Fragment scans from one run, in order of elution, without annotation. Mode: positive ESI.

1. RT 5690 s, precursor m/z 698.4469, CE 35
307.3811 [8] 441.4741 [7] 484.4788 [10] 501.4102 [54] 502.3783 [100] 565.4626 [9] 628.3538 [13] 639.3600 [14] 645.4380 [42] 646.4952 [66] 663.9335 [19] 667.4328 [11] 680.4113 [13] 681.6722 [18]

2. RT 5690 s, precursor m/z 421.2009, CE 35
162.9934 [13] 176.9292 [13] 187.1013 [18] 201.0681 [15] 229.0339 [12] 233.1756 [14] 244.9845 [51] 247.1912 [25] 261.1097 [12] 299.1316 [25] 319.2867 [18] 337.1764 [46] 363.1749 [12] 403.1771 [100]

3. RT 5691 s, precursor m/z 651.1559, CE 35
271.0948 [100] 433.1064 [3] 475.1846 [4] 519.0972 [56] 564.9744 [4]

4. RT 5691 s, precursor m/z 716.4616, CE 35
340.9960 [25] 384.2017 [21] 403.3990 [23] 463.4848 [27] 466.4015 [48] 534.2741 [22] 585.0097 [33] 588.4047 [22] 630.4472 [22] 653.8154 [21] 656.5212 [21] 663.1533 [50] 681.2433 [38] 698.7484 [100]

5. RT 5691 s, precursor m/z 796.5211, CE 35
267.3132 [12] 377.2476 [12] 449.5135 [28] 525.5528 [13] 573.4742 [11] 581.4216 [100] 599.4037 [30] 601.2957 [12] 634.2688 [13] 657.5651 [11] 666.3997 [15] 742.9850 [14] 760.8034 [33] 761.5029 [16]

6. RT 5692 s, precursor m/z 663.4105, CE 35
267.1629 [9] 269.2394 [9] 307.1759 [8] 309.3181 [12] 341.1596 [10] 413.1933 [10] 501.5173 [57] 517.4465 [9] 519.3044 [19] 529.4361 [7] 607.3138 [8] 609.4263 [18] 627.4764 [38] 645.4312 [100]

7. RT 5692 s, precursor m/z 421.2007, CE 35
163.0249 [12] 177.0246 [16] 187.0025 [19] 201.0561 [15] 217.0464 [13] 233.0749 [12] 245.0684 [48] 247.0779 [26] 299.1664 [22] 319.1223 [19] 337.1943 [50] 363.2437 [16] 402.7131 [18] 403.3303 [100]

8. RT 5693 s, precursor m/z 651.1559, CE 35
271.1144 [100] 433.1826 [5] 475.1340 [5] 519.0704 [64] 565.0850 [6]

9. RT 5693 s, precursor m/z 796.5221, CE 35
313.9716 [17] 380.1976 [9] 429.1193 [10] 504.4125 [11] 581.4101 [100] 599.0670 [37] 604.9767 [10] 622.7054 [9] 666.4196 [9] 707.5251 [12] 736.5267 [9] 742.2592 [11] 760.9685 [52] 778.6694 [10]

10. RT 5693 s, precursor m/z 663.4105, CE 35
269.2405 [14] 309.2603 [21] 331.2512 [17] 383.2440 [15] 468.0824 [18] 503.0512 [24] 503.6913 [20] 520.7167 [13] 521.4977 [12] 603.4023 [13] 605.5014 [32] 607.0971 [20] 611.4666 [18] 647.2093 [100]

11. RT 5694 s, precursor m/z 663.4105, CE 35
267.1595 [11] 269.2484 [8] 307.3816 [9] 309.3339 [7] 341.2563 [12] 413.2527 [7] 415.4974 [7] 501.3397 [46] 519.4727 [12] 529.4919 [9] 607.4597 [9] 609.4954 [19] 627.3691 [50] 645.3456 [100]

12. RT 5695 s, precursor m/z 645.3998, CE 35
269.1740 [25] 305.3106 [10] 323.3351 [14] 339.2165 [13] 341.3211 [33] 359.2059 [24] 395.3013 [21] 415.2925 [23] 433.3551 [39] 501.3339 [12] 571.4133 [13] 591.5038 [14] 609.4334 [57] 627.4359 [100]

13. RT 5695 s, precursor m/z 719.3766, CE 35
239.1115 [8] 469.2662 [32] 473.4053 [6] 507.1672 [100] 529.7026 [8] 547.2441 [7] 573.2843 [8] 575.3434 [9] 585.4186 [13] 587.1376 [7] 645.8636 [7] 659.3605 [37] 700.5463 [29] 701.5714 [19]

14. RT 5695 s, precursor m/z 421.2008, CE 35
163.0711 [12] 177.0361 [15] 187.1085 [22] 201.0002 [12] 217.0414 [18] 233.1145 [12] 245.0955 [44] 247.1652 [16] 261.1716 [10] 299.1197 [16] 319.1219 [15] 337.1472 [60] 363.3152 [17] 403.1886 [100]

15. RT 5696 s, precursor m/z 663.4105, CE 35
410.3118 [12] 468.0241 [21] 475.6565 [15] 501.3234 [15] 503.3656 [21] 517.3857 [13] 531.0430 [11] 549.1658 [12] 553.4357 [10] 591.3820 [11] 605.4201 [24] 629.3351 [20] 646.7362 [40] 647.4367 [100]

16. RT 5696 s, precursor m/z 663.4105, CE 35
267.2196 [15] 269.2328 [9] 307.2878 [9] 309.3398 [11] 341.3726 [8] 377.2317 [6] 433.2754 [10] 501.4917 [44] 517.3759 [8] 519.3826 [14] 529.4587 [12] 609.4713 [15] 627.3754 [35] 645.3014 [100]

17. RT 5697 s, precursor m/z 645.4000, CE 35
269.2708 [22] 273.2432 [8] 307.2102 [10] 323.2220 [15] 339.2936 [13] 341.2380 [30] 359.2288 [22] 395.2645 [20] 415.2861 [27] 433.3106 [47] 501.4086 [13] 591.5267 [11] 609.3322 [57] 627.4496 [100]

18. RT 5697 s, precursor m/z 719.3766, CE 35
415.0807 [8] 431.6902 [8] 459.4716 [8] 469.1836 [30] 503.2285 [7] 507.1653 [100] 532.5071 [9] 550.8176 [7] 645.4512 [9] 650.3808 [8] 658.7838 [11] 673.2522 [7] 700.7422 [19] 701.5743 [16]

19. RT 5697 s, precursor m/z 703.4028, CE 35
453.2157 [28] 491.3479 [100]

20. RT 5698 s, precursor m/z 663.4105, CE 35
212.9991 [19] 270.9527 [15] 313.2307 [16] 325.0824 [15] 477.4435 [25] 501.4740 [16] 503.4280 [24] 519.3715 [15] 553.3808 [15] 591.4193 [21] 605.4511 [24] 611.3962 [24] 629.4989 [47] 647.2885 [100]

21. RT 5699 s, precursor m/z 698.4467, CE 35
307.2233 [4] 409.3651 [4] 483.4863 [7] 501.3724 [100] 645.3437 [44] 663.3260 [11]

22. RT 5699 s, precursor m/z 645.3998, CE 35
269.2776 [23] 307.2177 [9] 323.2634 [18] 339.3368 [11] 341.3505 [32] 359.3096 [23] 395.1901 [21] 415.2983 [26] 433.3318 [44] 501.4237 [14] 571.5230 [11] 591.4025 [14] 609.4232 [51] 627.3751 [100]

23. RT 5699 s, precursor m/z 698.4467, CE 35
469.1479 [7] 486.6625 [15] 501.3718 [23] 502.4205 [15] 503.4028 [100] 505.5851 [5] 553.5084 [7] 554.5203 [5] 638.5951 [5] 645.5234 [6] 647.4109 [48] 665.3458 [5] 681.8253 [10] 683.4959 [6]

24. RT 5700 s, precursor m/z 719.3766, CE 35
267.1277 [7] 469.2179 [52] 507.3056 [100] 513.1132 [6] 519.4084 [6] 538.5572 [8] 548.3004 [8] 618.4976 [7] 631.2101 [8] 659.1735 [17] 660.7641 [8] 682.8910 [11] 700.0494 [21] 701.2075 [42]

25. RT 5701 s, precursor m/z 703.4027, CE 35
453.2611 [26] 491.2850 [100]

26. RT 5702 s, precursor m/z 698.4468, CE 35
307.2437 [3] 483.4004 [7] 501.3729 [100] 645.3449 [44] 662.7341 [4] 663.4005 [8]

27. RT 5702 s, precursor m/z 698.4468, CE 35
327.1838 [11] 352.9659 [7] 422.4067 [8] 469.2911 [26] 485.5946 [10] 501.4258 [26] 502.5341 [36] 503.4503 [100] 517.4261 [6] 639.4230 [7] 646.8904 [35] 647.5322 [30] 665.1718 [10] 683.1898 [15]

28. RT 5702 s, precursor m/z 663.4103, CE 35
267.2805 [10] 269.2394 [9] 323.2338 [9] 342.1928 [13] 413.3791 [9] 467.0822 [14] 501.3626 [26] 502.3756 [49] 520.3417 [22] 609.4494 [8] 610.4370 [22] 628.4800 [53] 645.3693 [24] 646.3725 [100]

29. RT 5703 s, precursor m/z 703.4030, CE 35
453.2837 [28] 491.2914 [100]

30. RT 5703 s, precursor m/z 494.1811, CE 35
242.2966 [40] 296.8108 [74] 303.3088 [24] 321.2476 [24] 354.2136 [22] 360.1920 [24] 368.1211 [22] 374.3245 [23] 404.8248 [34] 406.4180 [22] 434.8730 [34] 457.3480 [26] 475.2259 [78] 476.3792 [100]

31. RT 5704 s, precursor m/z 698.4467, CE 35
307.3350 [3] 483.4416 [7] 501.3600 [100] 645.3621 [42] 663.2805 [11]

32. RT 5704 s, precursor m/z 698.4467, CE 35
307.3491 [7] 345.2182 [6] 360.3594 [12] 414.7327 [7] 501.3881 [24] 502.3177 [56] 503.4908 [100] 508.1754 [6] 527.3120 [7] 629.3182 [17] 647.4239 [84] 665.2379 [59] 682.4247 [31] 683.3662 [7]

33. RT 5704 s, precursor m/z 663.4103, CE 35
267.2463 [14] 309.3431 [9] 410.3802 [11] 434.1702 [11] 501.5539 [26] 502.3842 [52] 520.4994 [11] 530.5237 [11] 592.5034 [9] 610.3170 [15] 627.5733 [10] 628.5628 [24] 645.5004 [21] 646.4616 [100]

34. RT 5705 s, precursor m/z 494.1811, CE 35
167.0164 [15] 237.0464 [29] 252.2197 [15] 270.1834 [34] 320.0392 [22] 362.1241 [23] 379.2036 [16] 406.2309 [33] 432.9744 [19] 434.3435 [61] 448.2722 [17] 460.1380 [19] 475.3337 [71] 476.5096 [100]

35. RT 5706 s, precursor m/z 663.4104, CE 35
267.1666 [12] 309.3005 [11] 434.2859 [9] 501.4800 [21] 502.4482 [59] 519.5384 [12] 520.4419 [13] 530.4813 [16] 608.1391 [11] 610.4945 [19] 627.2759 [10] 628.4005 [32] 645.5081 [18] 646.4928 [100]

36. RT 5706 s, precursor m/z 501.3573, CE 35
149.1173 [11] 158.9618 [19] 173.1017 [8] 195.1273 [25] 215.2064 [10] 233.2157 [10] 391.3957 [34] 403.2097 [9] 409.2788 [100] 427.4906 [27] 445.4908 [17] 447.5330 [9] 465.3318 [13] 483.3847 [72]

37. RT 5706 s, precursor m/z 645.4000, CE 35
269.1508 [31] 323.2807 [16] 341.2560 [28] 342.2664 [28] 359.3433 [18] 395.2011 [23] 415.2178 [27] 416.3766 [20] 433.1962 [33] 434.3850 [30] 609.4057 [23] 610.3672 [59] 627.3147 [42] 628.4656 [100]

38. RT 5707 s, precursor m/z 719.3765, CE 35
251.0209 [4] 459.3008 [4] 469.1620 [30] 470.1528 [6] 507.2438 [100] 508.3550 [30] 545.3449 [4] 588.9531 [5] 625.6230 [4] 659.6185 [7] 684.7161 [6] 701.3043 [6] 702.3553 [11] 703.9855 [7]

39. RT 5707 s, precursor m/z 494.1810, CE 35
242.2239 [36] 249.2220 [18] 254.8439 [19] 275.0961 [28] 279.1614 [22] 282.9819 [16] 394.2477 [19] 418.4095 [17] 434.1654 [39] 435.6722 [16] 446.5462 [16] 458.3289 [29] 475.5636 [92] 476.4184 [100]

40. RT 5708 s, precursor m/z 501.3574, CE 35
149.0852 [11] 159.0950 [14] 177.1285 [11] 195.1770 [35] 215.1894 [17] 269.3143 [14] 391.3677 [43] 403.4258 [10] 409.2942 [100] 427.4582 [28] 445.4519 [19] 447.3634 [10] 465.4135 [10] 483.4023 [84]

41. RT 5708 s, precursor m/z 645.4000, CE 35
269.2121 [38] 341.2142 [44] 342.2508 [25] 359.1875 [26] 360.2219 [23] 395.3175 [29] 415.2650 [27] 416.2979 [23] 433.2262 [46] 434.2941 [34] 609.4216 [35] 610.4587 [87] 627.5374 [71] 628.5367 [100]

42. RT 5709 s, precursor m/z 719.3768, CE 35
345.1233 [4] 361.3173 [3] 469.2805 [30] 470.3333 [6] 478.8171 [3] 507.2682 [100] 508.2767 [30] 517.4650 [3] 533.8040 [3] 545.0925 [4] 660.1368 [6] 675.4622 [4] 676.6514 [4] 701.8614 [9]

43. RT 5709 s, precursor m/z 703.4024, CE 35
453.3138 [24] 454.2814 [5] 491.2974 [100] 492.4106 [24] 686.4317 [5]

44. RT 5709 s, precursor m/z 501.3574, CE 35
159.1019 [18] 195.0939 [26] 196.0921 [17] 298.1704 [8] 390.3523 [9] 392.4199 [25] 404.4137 [14] 409.4604 [21] 410.4070 [100] 428.4625 [25] 446.4160 [14] 466.5057 [13] 483.7365 [24] 484.4019 [74]

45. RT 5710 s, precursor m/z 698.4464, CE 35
269.1428 [3] 307.2634 [3] 483.4884 [4] 501.3588 [87] 502.3851 [8] 627.2825 [5] 645.3632 [100] 646.3323 [9] 662.6067 [4] 663.2142 [29] 680.4471 [4]

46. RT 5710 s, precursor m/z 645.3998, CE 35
269.2022 [23] 323.2817 [20] 341.2654 [29] 342.2400 [27] 395.2009 [27] 396.2753 [18] 415.3200 [19] 416.3065 [22] 433.2284 [33] 434.2718 [28] 609.3995 [19] 610.5030 [65] 627.3881 [24] 628.3552 [100]

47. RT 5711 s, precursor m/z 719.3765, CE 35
365.2177 [7] 469.0329 [22] 470.3264 [4] 491.1924 [5] 507.2665 [100] 508.1752 [23] 547.6821 [6] 585.5344 [4] 613.3897 [4] 645.7514 [5] 659.4797 [12] 660.5427 [5] 685.4293 [3] 701.4844 [6]

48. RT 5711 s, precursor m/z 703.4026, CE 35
453.2812 [24] 454.3060 [7] 491.3616 [100] 492.3693 [22] 686.4933 [4]

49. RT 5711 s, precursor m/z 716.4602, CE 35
237.0009 [29] 329.1844 [48] 402.4181 [49] 452.2669 [44] 479.2829 [39] 507.3582 [35] 517.3836 [100] 614.6708 [58] 620.4171 [37] 637.4752 [50] 683.0544 [62] 697.3697 [34] 698.7269 [87] 699.5093 [48]

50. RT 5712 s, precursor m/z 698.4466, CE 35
483.3888 [7] 501.4256 [70] 502.4211 [9] 627.3727 [4] 645.3361 [100] 646.4169 [8] 663.2740 [24] 680.4503 [3]

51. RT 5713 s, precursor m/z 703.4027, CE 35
453.2974 [26] 454.3958 [6] 491.3062 [100] 492.3268 [23] 686.5162 [4]

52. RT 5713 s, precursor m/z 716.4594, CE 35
290.0598 [21] 313.0789 [22] 355.0068 [35] 472.4949 [19] 487.5782 [18] 493.0706 [19] 520.4962 [19] 526.2434 [33] 542.2089 [25] 582.2673 [28] 658.9453 [20] 679.5522 [19] 697.7887 [87] 699.1799 [100]

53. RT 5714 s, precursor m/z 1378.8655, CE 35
761.1804 [38] 1027.7938 [85] 1166.4067 [100] 1196.8138 [31]

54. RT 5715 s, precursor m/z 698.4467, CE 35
483.4512 [4] 501.4027 [77] 502.4947 [6] 627.4922 [6] 645.3435 [100] 646.4399 [7] 663.3442 [25] 680.4334 [4]

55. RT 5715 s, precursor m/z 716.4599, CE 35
258.3014 [13] 267.1250 [12] 307.2593 [12] 319.2278 [13] 357.0476 [19] 426.6854 [12] 436.8110 [13] 467.3278 [20] 491.1990 [13] 581.9763 [12] 658.5147 [28] 697.3752 [17] 698.6402 [100] 699.5493 [27]

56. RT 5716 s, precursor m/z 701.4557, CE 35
263.1927 [51] 360.8858 [32] 383.1897 [65] 417.2706 [40] 441.0121 [38] 469.5245 [37] 504.3782 [97] 525.2967 [28] 567.3751 [49] 605.4467 [53] 643.5317 [31] 648.3940 [100] 683.2360 [67] 684.3482 [52]

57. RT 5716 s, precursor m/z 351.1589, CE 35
135.1538 [5] 177.1160 [5] 191.0456 [7] 193.2184 [4] 217.0461 [35] 229.1048 [43] 243.0896 [55] 256.9541 [24] 263.2801 [5] 267.0688 [5] 271.0976 [9] 293.0787 [25] 295.2486 [100] 333.0987 [20]

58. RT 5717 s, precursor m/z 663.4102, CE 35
267.1659 [10] 269.1851 [6] 307.2537 [8] 309.2675 [7] 359.2178 [7] 411.1467 [7] 413.2421 [7] 415.3452 [5] 501.4193 [53] 519.5331 [14] 529.4557 [16] 609.3143 [11] 627.4302 [32] 645.3857 [100]

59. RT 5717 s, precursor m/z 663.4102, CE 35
311.2357 [46] 340.9736 [38] 401.3186 [19] 463.6991 [23] 477.3339 [25] 501.3306 [27] 502.2361 [28] 503.5159 [40] 531.5239 [20] 545.4932 [22] 605.5809 [32] 629.2216 [66] 646.8025 [80] 647.4928 [100]

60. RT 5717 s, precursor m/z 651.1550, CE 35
271.0522 [100] 403.1655 [3] 432.9931 [5] 475.0732 [4] 519.1058 [56] 565.1683 [5] 633.1846 [5]

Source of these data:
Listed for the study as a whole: Petroselinum crispum, blank sample
Mass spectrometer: LTQ-FT (Thermo Fisher Scientific)
This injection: cultivar: Paramount; tissue: shoot; treatment: greenhouse grown, 15N labeled
Study: LC-MS analysis of parsley
